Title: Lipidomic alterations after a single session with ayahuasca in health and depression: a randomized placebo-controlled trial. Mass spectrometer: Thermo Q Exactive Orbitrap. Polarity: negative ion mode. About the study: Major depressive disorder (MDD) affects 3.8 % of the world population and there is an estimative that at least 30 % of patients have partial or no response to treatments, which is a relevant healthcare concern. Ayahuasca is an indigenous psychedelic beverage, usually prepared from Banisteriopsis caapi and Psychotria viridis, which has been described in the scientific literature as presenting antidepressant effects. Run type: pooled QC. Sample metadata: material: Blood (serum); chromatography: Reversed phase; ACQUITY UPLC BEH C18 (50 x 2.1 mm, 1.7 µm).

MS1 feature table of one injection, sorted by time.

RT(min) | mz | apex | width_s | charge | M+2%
10.90 | 376.9542 | 2.0e5 | 5 | - | -
10.92 | 243.1601 | 3.2e5 | 14 | - | -
10.93 | 305.1609 | 2.1e5 | 6 | - | -
10.93 | 144.1111 | 1.8e5 | 9 | - | -
10.94 | 239.1290 | 2.2e5 | 16 | - | -
10.94 | 598.9388 | 1.8e5 | 7 | - | -
10.95 | 529.4625 | 3.3e5 | 4 | - | -
10.95 | 224.9930 | 2.5e5 | 8 | - | -
10.96 | 759.4039 | 3.7e5 | 14 | - | -
10.96 | 213.0258 | 2.5e5 | 6 | - | -
10.96 | 290.8836 | 2.5e5 | 16 | - | -
10.96 | 226.1450 | 2.3e5 | 11 | - | -
10.96 | 137.0609 | 1.7e5 | 4 | - | -
10.98 | 610.3883 | 4.2e5 | 26 | 1 | -
10.98 | 216.0044 | 2.9e5 | 14 | - | -
10.98 | 317.0186 | 2.7e5 | 21 | - | -
10.98 | 454.9429 | 2.2e5 | 9 | - | -
10.98 | 197.0438 | 1.6e5 | 5 | - | -
10.99 | 925.8106 | 3.7e5 | 4 | - | -
10.99 | 275.0265 | 2.5e5 | 6 | - | -
10.99 | 312.9731 | 2.2e5 | 10 | - | -
11.00 | 655.5825 | 4.1e5 | 4 | - | -
11.00 | 345.2284 | 2.8e5 | 9 | - | -
11.00 | 952.8283 | 2.7e5 | 3 | - | -
11.00 | 224.0233 | 2.4e5 | 5 | - | -
11.00 | 651.2465 | 2.3e5 | 8 | - | -
11.00 | 360.0169 | 2.1e5 | 5 | - | -
11.01 | 298.2470 | 2.9e5 | 13 | - | -
11.01 | 549.3652 | 2.8e5 | 17 | - | -
11.01 | 174.9924 | 2.7e5 | 16 | - | -
11.01 | 438.9793 | 2.6e5 | 11 | - | -
11.01 | 183.1026 | 2.6e5 | 7 | - | -
11.01 | 465.9867 | 2.2e5 | 10 | - | -
11.02 | 789.7692 | 3.0e5 | 9 | - | -
11.02 | 787.7545 | 2.2e5 | 6 | - | -
11.04 | 536.5496 | 4.0e5 | 9 | - | -
11.04 | 689.6819 | 2.3e5 | 4 | - | -
11.05 | 684.5971 | 3.4e5 | 53 | - | -
11.05 | 186.1136 | 3.1e5 | 23 | - | -
11.05 | 248.0800 | 2.8e5 | 8 | - | -
11.05 | 461.2398 | 2.6e5 | 18 | - | -
11.05 | 269.1395 | 2.5e5 | 8 | - | -
11.05 | 833.7957 | 2.0e5 | 3 | - | -
11.06 | 1004.5555 | 3.4e5 | 12 | - | -
11.06 | 287.1140 | 2.5e5 | 5 | - | -
11.07 | 141.0219 | 3.8e5 | 12 | - | -
11.07 | 135.0452 | 2.3e5 | 13 | - | -
11.07 | 405.2131 | 2.1e5 | 9 | - | -
11.07 | 500.9167 | 1.9e5 | 7 | - | -
11.08 | 213.0155 | 2.6e5 | 6 | - | -
11.08 | 485.3084 | 2.6e5 | 14 | - | -
11.10 | 889.5130 | 2.7e5 | 10 | - | -
11.10 | 489.1910 | 2.2e5 | 5 | - | -
11.11 | 365.0319 | 3.2e5 | 68 | - | -
11.11 | 447.2713 | 3.1e5 | 17 | - | -
11.11 | 1005.5539 | 2.3e5 | 4 | - | -
11.11 | 287.1502 | 2.0e5 | 4 | - | -
11.12 | 202.0295 | 2.8e5 | 9 | - | -
11.12 | 503.2865 | 2.7e5 | 6 | - | -
11.12 | 276.9588 | 2.7e5 | 27 | - | -
11.12 | 854.5391 | 2.2e5 | 6 | - | -
11.13 | 457.2810 | 2.3e5 | 9 | - | -
11.14 | 543.2302 | 2.6e5 | 11 | - | -
11.15 | 459.3276 | 3.2e5 | 12 | - | -
11.17 | 875.5712 | 4.2e5 | 15 | - | -
11.17 | 301.0108 | 3.2e5 | 8 | - | -
11.17 | 951.5631 | 3.1e5 | 10 | - | -
11.17 | 928.6394 | 2.9e5 | 7 | - | -
11.17 | 702.5964 | 2.8e5 | 7 | - | -
11.17 | 199.1340 | 2.6e5 | 9 | - | -
11.17 | 879.5295 | 2.2e5 | 8 | - | -
11.17 | 466.4709 | 2.2e5 | 4 | - | -
11.18 | 287.0447 | 2.6e5 | 11 | - | -
11.18 | 173.1182 | 2.5e5 | 6 | - | -
11.18 | 882.6241 | 2.4e5 | 11 | - | -
11.19 | 297.1346 | 2.1e5 | 11 | - | -
11.20 | 531.3177 | 3.0e5 | 7 | - | -
11.20 | 300.0808 | 2.6e5 | 19 | - | -
11.20 | 405.2132 | 2.5e5 | 6 | - | -
11.23 | 747.5823 | 4.1e5 | 14 | - | -
11.23 | 1003.6065 | 3.6e5 | 10 | - | -
11.23 | 1076.5946 | 3.2e5 | 8 | - | -
11.23 | 621.0017 | 2.9e5 | 76 | - | -
11.23 | 1075.5923 | 2.7e5 | 11 | - | -
11.23 | 351.2520 | 2.6e5 | 10 | - | -
11.23 | 989.5738 | 2.5e5 | 7 | - | -
11.24 | 881.6217 | 3.9e5 | 17 | - | -
11.24 | 962.5550 | 3.6e5 | 16 | 1 | -
11.24 | 479.4838 | 3.5e5 | 16 | - | -
11.24 | 408.1906 | 2.4e5 | 12 | - | -
11.24 | 209.9690 | 2.2e5 | 16 | - | -
11.25 | 717.5903 | 4.0e5 | 18 | - | -
11.25 | 748.5846 | 3.7e5 | 10 | - | -
11.25 | 898.6110 | 3.4e5 | 11 | - | -
11.25 | 842.5922 | 3.4e5 | 14 | - | -
11.25 | 283.1553 | 2.5e5 | 9 | - | -
11.25 | 141.0612 | 1.7e5 | 7 | - | -
11.25 | 102.8506 | 1.6e5 | 3 | - | -
11.26 | 722.5134 | 3.9e5 | 10 | - | -
11.26 | 977.9217 | 3.0e5 | 13 | - | -
11.26 | 418.9676 | 2.6e5 | 6 | - | -
11.26 | 410.1626 | 2.4e5 | 11 | - | -
11.26 | 491.2495 | 2.3e5 | 6 | - | -
11.26 | 287.1504 | 2.2e5 | 6 | - | -
11.26 | 360.9771 | 2.1e5 | 5 | - | -
11.26 | 312.9730 | 1.9e5 | 7 | - | -
11.27 | 464.0158 | 3.7e5 | 83 | - | -
11.27 | 141.0110 | 3.4e5 | 7 | - | -
11.27 | 306.0266 | 3.0e5 | 49 | - | -
11.27 | 1111.5697 | 2.6e5 | 7 | - | -
11.27 | 519.2410 | 2.4e5 | 5 | - | -
11.27 | 859.6176 | 2.3e5 | 9 | - | -
11.27 | 549.5255 | 2.2e5 | 12 | - | -
11.27 | 203.9828 | 2.0e5 | 4 | - | -
11.29 | 871.5930 | 4.0e5 | 8 | 1 | 74
11.29 | 980.6046 | 3.9e5 | 12 | - | -
11.29 | 457.9993 | 2.8e5 | 10 | - | -
11.30 | 216.9945 | 4.1e5 | 5 | - | -
11.30 | 355.0108 | 2.3e5 | 12 | - | -
11.30 | 193.9619 | 2.1e5 | 8 | - | -
11.31 | 217.0880 | 2.0e5 | 6 | - | -
11.32 | 141.0112 | 3.5e5 | 60 | - | -
11.32 | 294.1798 | 2.5e5 | 8 | - | -
11.32 | 358.9464 | 2.4e5 | 13 | - | -
11.32 | 261.1345 | 2.2e5 | 10 | - | -
11.32 | 112.0768 | 1.7e5 | 4 | - | -
11.33 | 151.0400 | 3.0e5 | 135 | - | -
11.33 | 231.0875 | 2.4e5 | 14 | - | -
11.35 | 127.0401 | 2.3e5 | 13 | - | -
11.35 | 227.0537 | 2.2e5 | 7 | - | -
11.35 | 981.6030 | 2.2e5 | 5 | - | -
11.35 | 357.2284 | 2.1e5 | 4 | - | -
11.36 | 101.0608 | 3.3e5 | 85 | - | -
11.36 | 748.5286 | 3.1e5 | 11 | - | -
11.36 | 509.3540 | 2.3e5 | 9 | - | -
11.36 | 238.9897 | 2.3e5 | 7 | - | -
11.36 | 432.9507 | 2.1e5 | 11 | - | -
11.36 | 183.0331 | 1.6e5 | 9 | - | -
11.37 | 850.6329 | 3.4e5 | 18 | 1 | -
11.37 | 204.0000 | 3.0e5 | 13 | - | -
11.37 | 475.1750 | 2.9e5 | 14 | - | -
11.37 | 465.2733 | 1.9e5 | 7 | - | -
11.37 | 389.2908 | 1.6e5 | 9 | - | -
11.38 | 700.6181 | 2.9e5 | 17 | - | -
11.39 | 447.2238 | 3.1e5 | 80 | - | -
11.39 | 283.1183 | 2.8e5 | 17 | - | -
11.39 | 483.1736 | 2.7e5 | 20 | - | -
11.39 | 313.1747 | 2.5e5 | 14 | - | -
11.41 | 125.0431 | 3.2e5 | 45 | - | -
11.41 | 383.1438 | 2.3e5 | 4 | - | -
11.41 | 273.0984 | 2.2e5 | 4 | - | -
11.41 | 495.2244 | 2.1e5 | 5 | - | -
11.41 | 125.0972 | 2.1e5 | 15 | - | -
11.41 | 341.2697 | 2.1e5 | 7 | - | -
11.42 | 521.5303 | 3.7e5 | 16 | - | -
11.42 | 531.2834 | 3.4e5 | 114 | - | -
11.42 | 885.9010 | 2.9e5 | 9 | - | -
11.42 | 170.9113 | 2.3e5 | 5 | - | -
11.43 | 250.9815 | 2.4e5 | 24 | - | -
11.43 | 669.2961 | 2.3e5 | 20 | - | -
11.43 | 295.0954 | 2.0e5 | 19 | - | -
11.43 | 619.2999 | 1.8e5 | 9 | - | -
11.44 | 360.9769 | 2.0e5 | 8 | - | -
11.44 | 267.1237 | 1.9e5 | 10 | - | -
11.46 | 662.6905 | 2.6e5 | 5 | - | -
11.46 | 199.0528 | 2.2e5 | 5 | - | -
11.46 | 520.9707 | 2.2e5 | 14 | - | -
11.46 | 577.5923 | 1.9e5 | 6 | - | -
11.47 | 358.9619 | 3.0e5 | 50 | - | -
11.47 | 668.6035 | 2.2e5 | 4 | - | -
11.47 | 419.2655 | 2.0e5 | 4 | - | -
11.47 | 886.9046 | 2.0e5 | 4 | - | -
11.47 | 355.2856 | 1.9e5 | 8 | - | -
11.47 | 112.0768 | 1.6e5 | 6 | - | -
11.48 | 535.5460 | 3.1e5 | 11 | - | -
11.48 | 301.0108 | 2.2e5 | 19 | - | -
11.48 | 319.1400 | 2.1e5 | 6 | - | -
11.48 | 149.0608 | 1.6e5 | 14 | - | -
11.49 | 353.3060 | 2.1e5 | 5 | - | -
11.49 | 397.2238 | 1.8e5 | 4 | - | -
11.50 | 465.9864 | 1.9e5 | 4 | - | -
11.51 | 280.9789 | 3.5e5 | 63 | - | -
11.51 | 141.0224 | 3.0e5 | 10 | - | -
11.51 | 271.1554 | 2.5e5 | 16 | - | -
11.51 | 523.2563 | 2.5e5 | 20 | - | -
11.51 | 329.1971 | 2.1e5 | 9 | - | -
11.51 | 352.2130 | 1.8e5 | 8 | - | -
11.51 | 281.1745 | 1.8e5 | 9 | - | -
11.51 | 431.2655 | 1.6e5 | 9 | - | -
11.53 | 447.2714 | 3.2e5 | 12 | - | -
11.53 | 144.1111 | 2.3e5 | 9 | - | -
11.53 | 209.0671 | 2.3e5 | 8 | - | -
11.53 | 476.9837 | 2.2e5 | 5 | - | -
11.53 | 343.1398 | 2.2e5 | 12 | - | -
11.53 | 243.1965 | 2.2e5 | 14 | - | -
11.53 | 501.3068 | 2.0e5 | 5 | - | -
11.53 | 563.5771 | 2.0e5 | 10 | - | -
11.53 | 300.0813 | 1.9e5 | 11 | - | -
11.53 | 545.3332 | 1.8e5 | 4 | - | -
11.53 | 145.0870 | 1.5e5 | 7 | - | -
11.54 | 703.7335 | 4.1e5 | 6 | 1 | -
11.54 | 717.7489 | 4.0e5 | 7 | 1 | -
11.54 | 227.0536 | 2.8e5 | 11 | - | -
11.54 | 475.2907 | 2.6e5 | 4 | - | -
11.54 | 419.2399 | 2.3e5 | 17 | - | -
11.54 | 355.1763 | 2.2e5 | 19 | - | -
11.54 | 382.3411 | 2.0e5 | 14 | - | -
11.54 | 467.2056 | 1.8e5 | 5 | - | -
11.54 | 131.0713 | 1.8e5 | 6 | - | -
11.54 | 355.0109 | 1.8e5 | 4 | - | -
11.55 | 158.1267 | 3.8e5 | 134 | - | -
11.55 | 217.0139 | 3.8e5 | 6 | - | -
11.55 | 294.1794 | 2.5e5 | 9 | - | -
11.55 | 270.9262 | 2.3e5 | 5 | - | -
11.55 | 369.1919 | 2.1e5 | 8 | - | -
11.55 | 411.1793 | 2.1e5 | 5 | - | -
11.55 | 335.1267 | 1.9e5 | 9 | - | -
11.56 | 847.6521 | 3.5e5 | 15 | - | -
11.56 | 397.1619 | 2.0e5 | 5 | - | -
11.56 | 387.2755 | 2.0e5 | 6 | - | -
11.56 | 491.2488 | 1.9e5 | 7 | - | -
11.57 | 170.9112 | 2.2e5 | 15 | - | -
11.57 | 165.0669 | 1.8e5 | 7 | - | -
11.59 | 126.9050 | 2.1e5 | 20 | - | -
11.59 | 450.1984 | 2.1e5 | 22 | - | -
11.60 | 745.7809 | 3.9e5 | 7 | 1 | -
11.60 | 485.3088 | 2.4e5 | 17 | - | -
11.60 | 479.3228 | 2.3e5 | 24 | - | -
11.60 | 306.0267 | 2.3e5 | 18 | - | -
11.60 | 264.1607 | 2.1e5 | 21 | - | -
11.60 | 501.2707 | 2.0e5 | 9 | - | -
11.60 | 214.1088 | 1.9e5 | 9 | - | -
11.61 | 616.3259 | 2.4e5 | 6 | - | -
11.61 | 509.3530 | 2.3e5 | 14 | - | -
11.61 | 195.1027 | 2.3e5 | 16 | - | -
11.61 | 477.3247 | 2.0e5 | 8 | - | -
11.62 | 759.7962 | 3.3e5 | 9 | - | -
11.62 | 432.9509 | 2.1e5 | 11 | - | -
11.63 | 173.0042 | 2.9e5 | 35 | - | -
11.63 | 311.1500 | 2.5e5 | 18 | - | -
11.63 | 112.0768 | 2.2e5 | 18 | - | -
11.63 | 141.0533 | 1.8e5 | 7 | - | -
11.63 | 140.9722 | 1.6e5 | 10 | - | -
11.65 | 309.2051 | 3.4e5 | 107 | - | -
11.65 | 341.1371 | 2.7e5 | 24 | - | -
11.65 | 577.5928 | 2.2e5 | 8 | - | -
11.65 | 471.2600 | 2.0e5 | 11 | - | -
11.65 | 495.4419 | 1.9e5 | 9 | - | -
11.65 | 353.2698 | 1.7e5 | 4 | - | -
11.65 | 515.3226 | 1.7e5 | 7 | - | -
11.66 | 787.8278 | 3.2e5 | 5 | - | -
11.66 | 297.1706 | 2.4e5 | 4 | - | -
11.67 | 137.0609 | 2.6e5 | 3 | - | -
11.67 | 253.1072 | 2.3e5 | 11 | - | -
11.67 | 213.0769 | 2.1e5 | 5 | - | -
11.67 | 343.1399 | 1.8e5 | 4 | - | -
11.67 | 591.3182 | 1.7e5 | 10 | - | -
11.68 | 469.1577 | 2.1e5 | 19 | - | -
11.68 | 423.4207 | 1.7e5 | 9 | - | -
11.68 | 391.2342 | 1.4e5 | 6 | - | -
11.69 | 340.2938 | 3.2e5 | 19 | - | -
11.69 | 489.1910 | 2.7e5 | 32 | - | -
11.69 | 317.1242 | 2.2e5 | 11 | - | -
11.69 | 419.1922 | 1.9e5 | 4 | - | -
11.69 | 543.2828 | 1.8e5 | 9 | - | -
11.70 | 285.1346 | 3.8e5 | 92 | - | -
11.70 | 660.5534 | 3.7e5 | 135 | - | -
11.70 | 422.3021 | 2.9e5 | 93 | - | -
11.70 | 144.1111 | 2.5e5 | 16 | - | -
11.70 | 381.1685 | 2.4e5 | 28 | - | -
11.70 | 801.8430 | 2.4e5 | 6 | 1 | -
11.70 | 279.1636 | 2.2e5 | 3 | - | -
11.70 | 243.0874 | 1.9e5 | 14 | - | -
11.72 | 427.3063 | 1.9e5 | 3 | - | -
11.73 | 287.1865 | 4.0e5 | 77 | - | -
11.73 | 216.9945 | 3.6e5 | 11 | - | -
11.73 | 172.1425 | 3.6e5 | 110 | - | -
11.73 | 517.2648 | 2.4e5 | 39 | - | -
11.73 | 533.2957 | 2.1e5 | 5 | - | -
11.73 | 198.9756 | 2.0e5 | 12 | - | -
11.74 | 419.2283 | 4.0e5 | 79 | - | -
11.74 | 501.2707 | 2.5e5 | 6 | - | -
11.74 | 389.2901 | 2.4e5 | 12 | - | -
11.74 | 829.8735 | 2.3e5 | 6 | - | -
11.74 | 470.2792 | 2.3e5 | 20 | - | -
11.74 | 318.9954 | 2.2e5 | 4 | - | -
11.74 | 467.3740 | 2.2e5 | 23 | - | -
11.74 | 202.9971 | 1.8e5 | 7 | - | -
11.74 | 477.2337 | 1.7e5 | 9 | - | -
11.75 | 270.2522 | 3.3e5 | 98 | - | -
11.75 | 494.2247 | 2.3e5 | 14 | - | -
11.75 | 165.0669 | 2.2e5 | 7 | - | -
11.75 | 519.3172 | 1.8e5 | 7 | - | -
11.75 | 465.9871 | 1.6e5 | 7 | - | -
11.77 | 417.3225 | 4.0e5 | 48 | - | -
11.77 | 257.1761 | 3.4e5 | 96 | - | -
11.77 | 357.2283 | 3.2e5 | 22 | - | -
11.77 | 379.1976 | 3.0e5 | 79 | - | -
11.77 | 197.0818 | 2.5e5 | 5 | - | -
11.77 | 347.2076 | 2.5e5 | 24 | - | -
11.77 | 320.1099 | 2.4e5 | 9 | - | -
11.77 | 125.0972 | 2.3e5 | 17 | - | -
11.77 | 387.2754 | 2.3e5 | 18 | - | -
11.77 | 273.0981 | 2.0e5 | 4 | - | -
11.77 | 211.0591 | 1.9e5 | 5 | - | -
11.78 | 217.0140 | 3.3e5 | 9 | - | -
11.78 | 149.0607 | 2.3e5 | 7 | - | -
11.78 | 431.2651 | 2.1e5 | 10 | - | -
11.78 | 439.3791 | 2.1e5 | 9 | - | -
11.78 | 369.2643 | 1.9e5 | 4 | - | -
11.78 | 193.9620 | 1.7e5 | 4 | - | -
11.79 | 507.4779 | 3.5e5 | 72 | - | -
11.79 | 457.2451 | 3.4e5 | 107 | - | -
11.79 | 687.5721 | 3.3e5 | 97 | - | -
11.79 | 355.2854 | 2.9e5 | 103 | - | -
11.79 | 517.3015 | 2.9e5 | 50 | - | -
11.79 | 387.2390 | 2.5e5 | 41 | - | -
11.79 | 369.1915 | 2.4e5 | 10 | - | -
11.79 | 668.6024 | 2.3e5 | 16 | - | -
11.79 | 559.3483 | 2.3e5 | 9 | - | -
11.79 | 321.1113 | 2.1e5 | 7 | - | -
11.79 | 424.3879 | 2.0e5 | 7 | - | -
11.79 | 435.2234 | 2.0e5 | 6 | - | -
11.79 | 313.2023 | 1.9e5 | 6 | - | -
11.80 | 371.1713 | 4.2e5 | 103 | - | -
11.80 | 459.3273 | 3.2e5 | 73 | - | -
11.80 | 297.1347 | 3.1e5 | 59 | - | -
11.80 | 443.2286 | 3.1e5 | 69 | - | -
11.80 | 377.2182 | 2.8e5 | 71 | - | -
11.80 | 495.2245 | 2.0e5 | 9 | - | -
11.80 | 187.0612 | 1.7e5 | 15 | - | -
11.81 | 473.2780 | 4.2e5 | 66 | - | -
11.81 | 301.2021 | 3.3e5 | 94 | - | -
11.81 | 401.1816 | 3.0e5 | 88 | - | -
11.81 | 150.0019 | 2.6e5 | 37 | - | -
11.81 | 409.3322 | 2.5e5 | 73 | - | -
11.81 | 201.1497 | 2.1e5 | 8 | - | -
11.81 | 329.1970 | 2.0e5 | 5 | - | -
11.81 | 269.1028 | 2.0e5 | 9 | - | -
11.81 | 385.2960 | 1.8e5 | 6 | - | -
11.83 | 296.0656 | 2.9e5 | 16 | - | -
11.83 | 491.2488 | 2.6e5 | 25 | - | -
11.83 | 369.1278 | 2.6e5 | 32 | - | -
11.83 | 270.2158 | 2.2e5 | 14 | - | -
11.83 | 295.0954 | 2.0e5 | 5 | - | -
11.84 | 459.2603 | 4.3e5 | 72 | - | -
11.84 | 357.1559 | 2.9e5 | 42 | - | -
11.84 | 475.1749 | 2.4e5 | 30 | - | -
11.84 | 343.2490 | 1.7e5 | 6 | - | -
11.85 | 447.2711 | 3.0e5 | 15 | - | -
11.85 | 283.1184 | 2.6e5 | 18 | - | -
11.85 | 291.1451 | 2.2e5 | 18 | - | -
11.85 | 253.1076 | 2.2e5 | 8 | - | -
11.85 | 341.3061 | 2.2e5 | 15 | - | -
11.85 | 239.2018 | 2.1e5 | 7 | - | -
11.85 | 392.1563 | 2.0e5 | 7 | - | -
11.85 | 353.1738 | 1.8e5 | 12 | - | -
11.85 | 217.0880 | 1.5e5 | 4 | - | -
11.86 | 303.1815 | 4.2e5 | 75 | - | -
11.86 | 445.2081 | 3.5e5 | 68 | - | -
11.86 | 269.1761 | 3.5e5 | 117 | - | -
11.86 | 202.0294 | 3.4e5 | 11 | - | -
11.86 | 335.1265 | 2.5e5 | 5 | - | -
11.86 | 371.2439 | 2.4e5 | 17 | - | -
11.86 | 351.2520 | 2.3e5 | 32 | - | -
11.86 | 328.1838 | 2.1e5 | 10 | - | -
11.86 | 341.2229 | 1.5e5 | 6 | - | -
11.87 | 487.2548 | 3.4e5 | 43 | - | -
11.87 | 217.0138 | 3.1e5 | 6 | - | -
11.87 | 418.2155 | 2.7e5 | 38 | - | -
11.87 | 489.1911 | 2.3e5 | 9 | - | -
11.87 | 209.0672 | 2.0e5 | 21 | - | -
11.87 | 229.0382 | 1.9e5 | 4 | - | -
11.89 | 345.2283 | 4.1e5 | 65 | - | -
11.89 | 285.1710 | 3.5e5 | 87 | - | -
11.89 | 141.0226 | 2.7e5 | 43 | - | -
11.89 | 208.0156 | 2.5e5 | 21 | - | -
11.89 | 455.2655 | 2.1e5 | 4 | - | -
11.90 | 473.2390 | 3.1e5 | 97 | - | -
11.90 | 353.3062 | 3.0e5 | 34 | - | -
11.90 | 257.2396 | 2.9e5 | 77 | - | -
11.90 | 358.9619 | 2.7e5 | 41 | - | -
11.90 | 501.2706 | 2.2e5 | 7 | - | -
11.90 | 141.0124 | 2.1e5 | 12 | - | -
11.90 | 355.2125 | 2.0e5 | 4 | - | -
11.90 | 343.1397 | 1.8e5 | 6 | - | -
11.90 | 140.9723 | 1.5e5 | 4 | - | -
11.91 | 341.2697 | 3.8e5 | 98 | - | -
11.91 | 549.5252 | 2.6e5 | 43 | - | -
11.91 | 306.0266 | 2.0e5 | 11 | - | -
11.92 | 473.2809 | 3.7e5 | 12 | - | -
11.92 | 100.9336 | 2.7e5 | 9 | - | -
11.92 | 397.2238 | 2.2e5 | 22 | - | -
11.92 | 399.2751 | 2.0e5 | 8 | - | -
11.93 | 385.1874 | 3.7e5 | 102 | - | -
11.93 | 391.1976 | 3.6e5 | 108 | - | -
11.93 | 403.2700 | 3.4e5 | 84 | - | -
11.93 | 184.0979 | 3.3e5 | 90 | - | -
11.93 | 503.2861 | 3.2e5 | 69 | - | -
11.93 | 475.2910 | 3.1e5 | 60 | - | -
